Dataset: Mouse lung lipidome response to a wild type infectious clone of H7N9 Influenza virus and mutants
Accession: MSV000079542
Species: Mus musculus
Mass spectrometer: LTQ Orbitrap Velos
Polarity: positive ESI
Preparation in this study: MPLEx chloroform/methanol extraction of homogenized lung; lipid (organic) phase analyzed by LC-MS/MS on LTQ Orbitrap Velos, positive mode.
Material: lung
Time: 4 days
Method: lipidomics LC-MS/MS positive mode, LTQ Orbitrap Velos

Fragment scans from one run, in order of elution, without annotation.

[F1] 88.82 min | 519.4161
m/z | Abundance
255.1194 | 13
313.2418 | 14
387.1577 | 13
403.2604 | 9
445.3396 | 14
459.3866 | 34
461.3287 | 24
483.4590 | 11
501.4505 | 100
502.3712 | 22

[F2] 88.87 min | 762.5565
m/z | Abundance
100.1123 | 90
124.9999 | 5
184.0733 | 100
185.0769 | 4
439.2011 | 4
495.2661 | 22
551.3276 | 11
607.3867 | 2

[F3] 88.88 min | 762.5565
m/z | Abundance
184.0060 | 21
505.2160 | 3
607.4088 | 11
663.4636 | 100
665.1481 | 3
702.7004 | 3
704.6696 | 2
727.5680 | 2
744.6952 | 10
745.6959 | 3

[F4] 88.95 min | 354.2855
m/z | Abundance
103.0505 | 100
175.0396 | 69
336.3638 | 7
337.2067 | 33

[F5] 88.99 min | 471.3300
m/z | Abundance
209.0869 | 26
237.0612 | 26
271.2639 | 35
331.1974 | 27
339.2965 | 29
341.1809 | 34
411.2571 | 40
413.2490 | 39
453.3419 | 100
454.3288 | 41

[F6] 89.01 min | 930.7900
m/z | Abundance
576.5343 | 20
631.7369 | 36
714.5293 | 27
784.7308 | 55
843.0602 | 40
871.0159 | 58
872.0807 | 26
894.6857 | 25
912.9009 | 100
913.8176 | 59

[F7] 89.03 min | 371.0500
m/z | Abundance
128.9558 | 22
146.9380 | 20
195.0612 | 23
241.0633 | 32
259.1351 | 100
311.1509 | 12
328.9981 | 82
352.2140 | 12
353.2265 | 40
355.0807 | 60

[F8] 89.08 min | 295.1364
m/z | Abundance
137.0594 | 6
149.0486 | 8
181.2105 | 6
235.0732 | 12
237.0300 | 100
249.1876 | 6
253.1201 | 6
259.1763 | 14
277.1850 | 75
278.2655 | 7

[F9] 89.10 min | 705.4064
m/z | Abundance
123.0417 | 8
137.0571 | 5
184.0737 | 43
195.0991 | 8
197.0793 | 5
255.1206 | 7
259.0651 | 100
453.2165 | 6
469.3293 | 24
579.3622 | 7

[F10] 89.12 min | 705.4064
m/z | Abundance
184.0742 | 3
259.0623 | 54
469.3790 | 100
575.4272 | 5
579.4688 | 8
645.5629 | 11
647.4401 | 4
673.5913 | 3
686.8768 | 4
687.7020 | 19

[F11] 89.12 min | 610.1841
m/z | Abundance
149.0451 | 52
221.0846 | 58
239.0953 | 26
281.0517 | 31
283.2638 | 27
285.0102 | 100
299.0623 | 47
344.9767 | 17
355.0705 | 94
400.9859 | 25

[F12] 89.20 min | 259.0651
m/z | Abundance
143.1819 | 9
151.1484 | 10
156.9886 | 21
163.1322 | 10
187.1668 | 9
199.0883 | 24
216.9873 | 100
223.1960 | 10
241.1839 | 51
242.1296 | 67

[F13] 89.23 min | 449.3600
m/z | Abundance
99.0938 | 23
141.0796 | 69
142.0920 | 59
289.1596 | 46
290.2033 | 98
291.1560 | 100
308.2596 | 25
309.1994 | 37
389.2493 | 41
431.3824 | 84

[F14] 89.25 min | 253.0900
m/z | Abundance
123.1439 | 3
168.8741 | 7
179.0175 | 5
193.0355 | 17
195.0838 | 19
207.2225 | 7
211.0225 | 100
217.1981 | 10
235.1628 | 52
236.2307 | 6

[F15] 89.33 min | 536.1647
m/z | Abundance
149.0449 | 53
167.0555 | 12
221.0843 | 11
281.0514 | 74
299.0620 | 100
344.9765 | 23
359.0287 | 16
415.0369 | 43
417.8576 | 17
476.8703 | 15

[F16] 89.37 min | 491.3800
m/z | Abundance
403.3585 | 21
417.3200 | 13
431.4128 | 38
433.3565 | 21
435.2802 | 12
450.0143 | 14
455.3654 | 13
473.3835 | 100
474.3754 | 16
482.9824 | 17

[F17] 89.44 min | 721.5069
m/z | Abundance
123.0421 | 8
181.0831 | 8
184.0733 | 100
185.0769 | 13
193.0833 | 6
263.1172 | 6
289.2967 | 6
325.1663 | 6
555.2725 | 5
598.8944 | 6

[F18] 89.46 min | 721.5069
m/z | Abundance
184.1321 | 23
527.3439 | 16
575.6239 | 23
589.4849 | 25
605.6256 | 21
633.3694 | 17
647.6152 | 29
661.4666 | 66
703.1215 | 19
703.7656 | 100

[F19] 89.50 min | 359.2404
m/z | Abundance
122.9735 | 23
197.0425 | 18
271.1639 | 51
285.1545 | 21
299.0502 | 32
301.1719 | 27
314.1414 | 23
317.0860 | 21
341.2222 | 100
342.1899 | 26

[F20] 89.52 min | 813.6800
m/z | Abundance
183.9300 | 100
628.5887 | 14
728.6080 | 5
739.6189 | 6
753.6088 | 12
754.7026 | 7
755.6790 | 9
795.0786 | 7
795.7502 | 31
796.6230 | 8

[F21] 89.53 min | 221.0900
m/z | Abundance
90.9526 | 2
102.9526 | 3
104.9682 | 8
116.9683 | 5
118.9839 | 70
132.9995 | 4
136.9943 | 2
161.0308 | 45
179.0414 | 15
221.0879 | 100

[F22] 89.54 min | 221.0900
m/z | Abundance
123.1615 | 12
161.1443 | 35
163.1448 | 27
165.1493 | 27
175.1688 | 12
177.1967 | 10
179.1552 | 30
193.1538 | 18
203.1744 | 100
204.1735 | 13

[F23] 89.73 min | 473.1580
m/z | Abundance
103.0757 | 13
116.9682 | 14
195.0360 | 100
237.0831 | 41
255.1206 | 9
267.1203 | 14
296.9421 | 12
341.1578 | 8
361.1582 | 12
417.2196 | 18

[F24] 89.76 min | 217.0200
m/z | Abundance
154.9617 | 58
156.1290 | 13
157.0778 | 59
158.0521 | 22
173.0490 | 87
173.9630 | 13
175.9280 | 62
189.0567 | 13
199.0671 | 100
200.1318 | 23

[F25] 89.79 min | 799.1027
m/z | Abundance
605.0898 | 19
669.5795 | 23
710.6229 | 18
736.2175 | 14
738.7528 | 23
739.6754 | 73
740.6212 | 63
755.5297 | 24
780.7983 | 74
781.8037 | 100

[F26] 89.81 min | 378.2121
m/z | Abundance
99.0974 | 22
113.1305 | 11
293.2230 | 13
318.1681 | 26
319.2142 | 12
320.2928 | 17
336.3327 | 15
359.3512 | 13
360.2939 | 100
361.2204 | 62

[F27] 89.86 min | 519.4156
m/z | Abundance
313.2429 | 13
431.3216 | 14
445.3681 | 19
459.4590 | 35
461.3386 | 20
473.4296 | 11
483.4535 | 10
500.5330 | 12
501.4416 | 100
502.3555 | 18

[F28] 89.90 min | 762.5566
m/z | Abundance
100.1122 | 93
125.0000 | 5
184.0732 | 100
185.0771 | 4
439.2018 | 3
495.2655 | 21
551.3279 | 12
607.3907 | 3

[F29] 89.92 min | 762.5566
m/z | Abundance
184.0483 | 20
505.2322 | 2
506.2061 | 4
577.6062 | 2
607.5076 | 9
663.4943 | 100
702.5891 | 4
704.3701 | 3
744.7048 | 9
745.8116 | 4

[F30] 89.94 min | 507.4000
m/z | Abundance
419.2925 | 14
425.2296 | 9
447.3334 | 35
448.2867 | 10
449.3126 | 13
450.0211 | 19
461.2887 | 14
462.3711 | 100
489.4106 | 99
490.4264 | 15
